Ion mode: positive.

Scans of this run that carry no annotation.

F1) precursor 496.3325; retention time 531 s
91.0545 8, 92.0046 9, 97.0658 7, 104.0707 9, 111.0440 9, 125.0988 9, 137.0565 9, 140.1054 9, 162.0502 11, 197.0708 9, 202.1373 11, 239.1106 11, 265.2669 10, 332.3208 9, 357.3141 9, 367.2175 9, 424.3751 8, 431.3522 9, 457.4318 8, 461.4576 8, 475.4037 9, 496.3318 100

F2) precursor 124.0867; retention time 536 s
83.0587 5, 84.0440 3, 124.0869 100

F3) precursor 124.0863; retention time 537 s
83.0591 3, 107.0439 3, 124.0863 100

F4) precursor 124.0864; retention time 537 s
82.0626 4, 124.0861 100

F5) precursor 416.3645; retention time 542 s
95.0858 1, 122.0717 2, 123.0790 3, 124.0815 1, 150.0669 3, 151.0465 1, 151.0756 24, 152.0794 3, 155.0718 1, 163.1084 1, 164.0805 1, 176.0794 1, 177.0926 6, 178.0974 1, 191.1068 10, 192.1095 1, 201.1273 1, 205.1194 4, 206.1317 1, 233.1595 1, 373.3059 1, 416.3655 100

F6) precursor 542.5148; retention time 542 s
85.0637 4, 95.0897 4, 111.0804 3, 165.0886 3, 226.2669 5, 235.2347 4, 252.2698 17, 252.3049 4, 253.2648 4, 253.2853 5, 263.8931 3, 270.2814 49, 272.2548 8, 282.8158 3, 288.2901 7, 476.4980 5, 506.4864 6, 507.5064 5, 524.5054 100, 525.5029 25, 526.5070 6, 542.5142 29

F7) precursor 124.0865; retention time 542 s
83.0624 4, 124.0860 100

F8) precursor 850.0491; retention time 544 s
137.1393 4, 155.1484 3, 173.9994 3, 182.9705 3, 183.9539 3, 227.9269 4, 229.9666 3, 245.9327 5, 246.9204 4, 254.9697 4, 266.9239 3, 285.1510 3, 319.9352 4, 355.2692 3, 563.9779 5, 655.9824 3, 675.9766 17, 678.5011 4, 808.0007 100, 809.0009 17, 809.9792 4, 850.0471 4

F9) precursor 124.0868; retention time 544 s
123.0887 10, 123.9658 4, 124.0380 13, 124.0860 100

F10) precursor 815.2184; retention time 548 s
149.0441 28, 167.0552 25, 221.0848 18, 225.0407 22, 239.0968 51, 240.0910 17, 268.9783 11, 281.0483 13, 285.0089 17, 299.0594 71, 300.0533 14, 301.0633 15, 355.0708 100, 356.0704 28, 357.0717 20, 359.0301 21, 373.0790 16, 415.0421 15, 418.9953 13, 429.0876 12, 430.1048 9, 503.1144 19

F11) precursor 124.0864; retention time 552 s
123.0796 22, 123.9652 7, 124.0367 18, 124.0874 100

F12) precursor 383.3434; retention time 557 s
127.0496 8, 127.1078 6, 146.0564 6, 171.0921 6, 172.0976 14, 180.0677 10, 185.1106 9, 186.1140 46, 187.1216 44, 197.1081 29, 198.1168 11, 199.1200 5, 200.1281 5, 201.1326 6, 210.1178 5, 211.1207 23, 212.1295 12, 213.1396 28, 297.2352 6, 381.2516 8, 381.3258 54, 383.3428 100

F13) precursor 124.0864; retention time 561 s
83.0589 6, 124.0857 100

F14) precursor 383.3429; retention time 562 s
99.0734 1, 130.0677 1, 144.0808 1, 146.0775 1, 160.0991 1, 170.0928 1, 171.0877 2, 172.1007 3, 173.1059 1, 185.1077 2, 186.1136 12, 187.1225 28, 188.1314 2, 197.1063 1, 199.1238 5, 200.1294 2, 211.1198 1, 213.1389 1, 214.1409 1, 381.3012 1, 381.3314 1, 383.3428 100

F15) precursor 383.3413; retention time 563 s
101.0664 2, 144.0794 1, 157.0747 1, 163.1453 1, 171.0915 2, 172.1005 3, 173.1038 2, 179.0984 1, 186.1149 4, 187.1216 25, 188.1251 1, 199.1223 4, 200.1288 2, 201.1301 1, 211.1235 1, 213.1346 2, 239.0458 1, 351.2079 1, 364.2113 1, 381.1838 1, 381.3303 2, 383.3423 100

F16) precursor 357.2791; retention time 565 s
91.0545 8, 93.0677 11, 100.0755 9, 109.1005 12, 115.0560 7, 119.0869 10, 131.0795 6, 133.1059 10, 147.1168 11, 149.1353 8, 157.0874 7, 160.1188 11, 167.1428 6, 175.1464 10, 181.1243 9, 195.1397 7, 215.0668 7, 229.1949 8, 241.1846 6, 315.2468 6, 355.2644 8, 357.2826 100

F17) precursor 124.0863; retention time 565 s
123.0499 7, 123.0923 13, 124.0343 11, 124.0856 100

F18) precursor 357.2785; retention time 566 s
81.0721 15, 99.0449 7, 101.0617 11, 109.1020 11, 120.0851 10, 121.0985 10, 123.1039 8, 135.1165 19, 137.0543 7, 154.0925 7, 159.1168 8, 160.1198 11, 161.1308 15, 189.1642 9, 193.1496 7, 201.1702 13, 229.1549 11, 239.1771 8, 275.2034 8, 321.2832 8, 339.2725 9, 357.2807 100

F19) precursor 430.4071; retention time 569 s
86.0581 4, 96.0869 3, 97.1048 4, 123.1220 3, 128.1061 3, 131.0870 5, 133.1029 4, 135.1166 14, 137.1352 4, 147.1147 8, 161.1313 7, 163.1063 5, 175.1454 5, 181.1035 3, 192.1411 4, 217.9183 5, 220.1786 4, 236.8340 3, 248.1985 4, 277.1880 4, 387.2285 4, 430.4053 100

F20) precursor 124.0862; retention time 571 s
80.0550 6, 124.0866 100

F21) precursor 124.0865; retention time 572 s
83.0587 11, 124.0871 100

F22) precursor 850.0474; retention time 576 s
154.9924 6, 157.0847 5, 175.9930 5, 183.9507 7, 212.9123 5, 243.9428 6, 245.9367 6, 246.9233 9, 248.9180 11, 254.9773 5, 299.9193 4, 431.9587 5, 451.9630 5, 452.9248 3, 543.9745 13, 563.9802 4, 675.9792 9, 677.0043 5, 807.9977 100, 808.9202 4, 808.9971 14, 847.5147 4

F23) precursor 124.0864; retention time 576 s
83.0586 3, 124.0869 100

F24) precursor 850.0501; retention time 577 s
154.9870 11, 185.9394 9, 207.9206 5, 216.9558 6, 227.9227 5, 245.9396 9, 246.9241 17, 247.9499 5, 248.9218 8, 255.1223 5, 288.0157 7, 319.9327 9, 327.9835 6, 337.9443 10, 432.9458 7, 440.0105 5, 563.9797 5, 675.9582 12, 695.9823 5, 808.0017 100, 809.0114 16, 810.0054 8

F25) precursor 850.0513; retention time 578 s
149.1344 8, 164.0815 9, 185.9521 10, 194.0826 8, 232.9254 13, 236.9798 10, 245.9348 16, 246.9230 10, 247.9340 11, 248.9133 14, 277.9233 9, 317.9336 14, 319.9336 10, 340.9290 8, 427.2439 10, 490.0118 8, 655.9620 15, 675.9894 23, 696.9700 9, 808.0007 100, 809.0178 12, 850.0563 15

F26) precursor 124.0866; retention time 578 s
83.0589 16, 124.0860 100

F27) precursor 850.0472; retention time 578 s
165.9394 7, 175.9869 9, 182.9614 7, 185.9517 15, 237.9443 8, 241.9551 6, 245.9363 25, 248.9094 8, 266.9354 7, 329.9814 9, 337.9431 8, 411.9332 8, 543.9648 8, 563.9716 8, 635.9678 8, 655.9777 11, 675.9111 7, 675.9813 28, 676.9706 7, 807.9971 100, 809.0001 20, 848.3864 7

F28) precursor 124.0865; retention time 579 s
94.0297 3, 124.0866 100

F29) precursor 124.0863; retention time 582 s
123.0767 8, 123.0904 18, 124.0362 16, 124.0858 100

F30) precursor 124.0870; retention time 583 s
123.0827 14, 123.9626 7, 124.0360 10, 124.0864 100
